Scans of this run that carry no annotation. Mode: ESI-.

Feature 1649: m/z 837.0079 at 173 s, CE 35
TOP (> 70 %)	140.975 70.946 142.973 87.972
HIGH (30–70 %)	123.949 72.943 195.976 125.946 462.988 89.969 409.986 436.487
MID (10–30 %)	193.979 408.987 437.486 248.979 355.984 354.987 303.979 435.489 445.989 301.983 302.981 463.988 446.651 480.654 481.322 427.654 407.990 444.656 461.990 617.202 443.989 498.987 246.982 479.993

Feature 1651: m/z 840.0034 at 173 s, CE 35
TOP (> 70 %)	140.975 142.972 87.972
HIGH (30–70 %)	70.946 72.943 89.969 195.976 144.969 356.984 411.982 193.979 197.973 303.980 409.985 125.946 482.653 123.949 464.988 438.487
MID (10–30 %)	463.983 487.249 734.800 410.984 413.978 78.896 461.883 458.058 381.019 748.150 387.463 245.931 150.183

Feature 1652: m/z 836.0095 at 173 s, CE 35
TOP (> 70 %)	140.975 70.946 87.972 142.972 195.976
HIGH (30–70 %)	193.978 409.986 123.949 407.989 72.943 125.946 462.989 354.986 89.969 248.979
MID (10–30 %)	301.983 356.981 444.657 355.983 706.806 461.988 353.988 434.491 480.656 772.427 521.499 435.766 548.967 512.014 441.233 258.987 237.168 261.997 656.050 60.940 148.886

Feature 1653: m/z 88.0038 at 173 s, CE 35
TOP (> 70 %)	88.003
HIGH (30–70 %)	54.294 57.165 81.258

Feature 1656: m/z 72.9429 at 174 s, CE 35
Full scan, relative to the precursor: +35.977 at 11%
TOP (> 70 %)	72.943
HIGH (30–70 %)	68.298 68.321 56.952

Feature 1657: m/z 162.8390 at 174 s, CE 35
TOP (> 70 %)	162.838
MID (10–30 %)	119.036
LOW (≤ 10 %)	92.028 119.050 118.992

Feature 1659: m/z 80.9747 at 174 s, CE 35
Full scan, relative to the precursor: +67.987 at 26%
TOP (> 70 %)	60.083 66.961 53.090 67.378 53.810

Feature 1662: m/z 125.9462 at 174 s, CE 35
TOP (> 70 %)	89.024
MID (10–30 %)	68.995
LOW (≤ 10 %)	81.149 120.698 53.100 101.254 92.951 63.258 53.649

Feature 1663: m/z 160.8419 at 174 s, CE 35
TOP (> 70 %)	160.842
LOW (≤ 10 %)	68.975 130.065 89.868 145.158 159.131

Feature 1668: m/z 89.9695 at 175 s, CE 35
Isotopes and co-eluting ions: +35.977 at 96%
TOP (> 70 %)	71.013
HIGH (30–70 %)	70.054 87.008 88.116

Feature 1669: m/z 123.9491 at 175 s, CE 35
TOP (> 70 %)	88.004
HIGH (30–70 %)	53.777 115.865 55.401 63.746 107.236 53.143 51.127 81.424

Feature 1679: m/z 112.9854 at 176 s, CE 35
TOP (> 70 %)	68.995
LOW (≤ 10 %)	95.952

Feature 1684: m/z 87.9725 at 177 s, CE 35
TOP (> 70 %)	78.133 73.798 57.369 53.112 56.373 54.263

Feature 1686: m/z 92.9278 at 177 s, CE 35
TOP (> 70 %)	92.928
MID (10–30 %)	65.014 64.006 65.110 67.184 80.744 67.290

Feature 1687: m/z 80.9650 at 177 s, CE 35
TOP (> 70 %)	80.965
HIGH (30–70 %)	55.690 52.345

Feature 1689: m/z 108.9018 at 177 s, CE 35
TOP (> 70 %)	108.901
MID (10–30 %)	58.620 66.277 98.337 54.207 58.935

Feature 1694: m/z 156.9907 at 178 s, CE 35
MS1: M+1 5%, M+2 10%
TOP (> 70 %)	59.014

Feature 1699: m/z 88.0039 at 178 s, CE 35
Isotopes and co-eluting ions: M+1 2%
TOP (> 70 %)	88.003
HIGH (30–70 %)	59.217 57.299 62.968 58.515 66.327 52.265

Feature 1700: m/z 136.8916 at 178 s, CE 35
TOP (> 70 %)	136.891
HIGH (30–70 %)	93.034 99.925
LOW (≤ 10 %)	61.988 60.923 99.064 130.066

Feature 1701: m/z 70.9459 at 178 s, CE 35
TOP (> 70 %)	63.158 60.238 57.566 54.934

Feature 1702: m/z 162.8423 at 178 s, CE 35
TOP (> 70 %)	162.839
MID (10–30 %)	89.024 119.036 118.992 119.050
LOW (≤ 10 %)	87.094 56.016 83.106

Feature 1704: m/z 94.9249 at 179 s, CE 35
TOP (> 70 %)	94.924
HIGH (30–70 %)	56.968 75.937 92.062

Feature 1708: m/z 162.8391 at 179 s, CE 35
TOP (> 70 %)	162.838
MID (10–30 %)	89.024 119.036 118.992
LOW (≤ 10 %)	75.008 126.085 73.049

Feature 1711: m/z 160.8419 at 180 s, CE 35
TOP (> 70 %)	160.842
MID (10–30 %)	59.013
LOW (≤ 10 %)	87.008 71.013 116.928 63.001 103.911 144.001 61.988 153.819

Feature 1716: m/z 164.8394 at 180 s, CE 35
TOP (> 70 %)	164.838
HIGH (30–70 %)	121.029
MID (10–30 %)	56.033 51.069

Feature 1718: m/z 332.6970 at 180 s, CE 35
TOP (> 70 %)	108.902
HIGH (30–70 %)	110.899
LOW (≤ 10 %)	124.974

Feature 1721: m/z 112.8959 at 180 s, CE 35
TOP (> 70 %)	68.995
LOW (≤ 10 %)	95.951 98.933 82.627 60.280 60.766 91.856 51.539

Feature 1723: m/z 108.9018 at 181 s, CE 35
TOP (> 70 %)	108.901
MID (10–30 %)	62.255 96.483 103.060 87.298

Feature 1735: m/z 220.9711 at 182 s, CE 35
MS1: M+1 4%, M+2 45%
TOP (> 70 %)	166.983
HIGH (30–70 %)	148.972 148.991
MID (10–30 %)	59.013 146.866 192.860 112.992 153.185

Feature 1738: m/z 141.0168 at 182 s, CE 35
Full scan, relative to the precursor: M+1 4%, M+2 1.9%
TOP (> 70 %)	59.014

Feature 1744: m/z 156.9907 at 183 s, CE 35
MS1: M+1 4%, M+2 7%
TOP (> 70 %)	59.014

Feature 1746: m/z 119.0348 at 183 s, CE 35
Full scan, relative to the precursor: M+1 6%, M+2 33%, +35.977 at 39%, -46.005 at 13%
TOP (> 70 %)	59.014

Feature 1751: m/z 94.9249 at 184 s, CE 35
TOP (> 70 %)	79.957 62.762
HIGH (30–70 %)	90.670 67.026 80.077

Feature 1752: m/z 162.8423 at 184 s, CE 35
TOP (> 70 %)	162.838
MID (10–30 %)	61.988 89.024
LOW (≤ 10 %)	157.134 119.050 67.081

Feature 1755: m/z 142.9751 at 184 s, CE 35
TOP (> 70 %)	59.014
LOW (≤ 10 %)	106.136

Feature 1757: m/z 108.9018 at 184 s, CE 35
TOP (> 70 %)	108.902
HIGH (30–70 %)	106.844 54.953 66.893

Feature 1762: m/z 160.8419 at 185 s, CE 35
TOP (> 70 %)	160.842
MID (10–30 %)	59.013 61.988 87.008

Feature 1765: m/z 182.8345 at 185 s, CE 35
TOP (> 70 %)	108.902
MID (10–30 %)	61.988
LOW (≤ 10 %)	121.014 125.016

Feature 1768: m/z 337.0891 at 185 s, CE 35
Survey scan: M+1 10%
TOP (> 70 %)	61.988
HIGH (30–70 %)	110.899
MID (10–30 %)	108.902 274.093 112.896
LOW (≤ 10 %)	89.024 62.981 172.814

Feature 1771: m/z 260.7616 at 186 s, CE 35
TOP (> 70 %)	110.899
HIGH (30–70 %)	108.902 112.896
MID (10–30 %)	96.960
LOW (≤ 10 %)	142.917 86.953 69.895 190.854

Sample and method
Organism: Vibrio cholerae
MS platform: Thermo Fusion Orbitrap
Method: hilic neg
Material: bacterial cells
Strain: N16961 background
This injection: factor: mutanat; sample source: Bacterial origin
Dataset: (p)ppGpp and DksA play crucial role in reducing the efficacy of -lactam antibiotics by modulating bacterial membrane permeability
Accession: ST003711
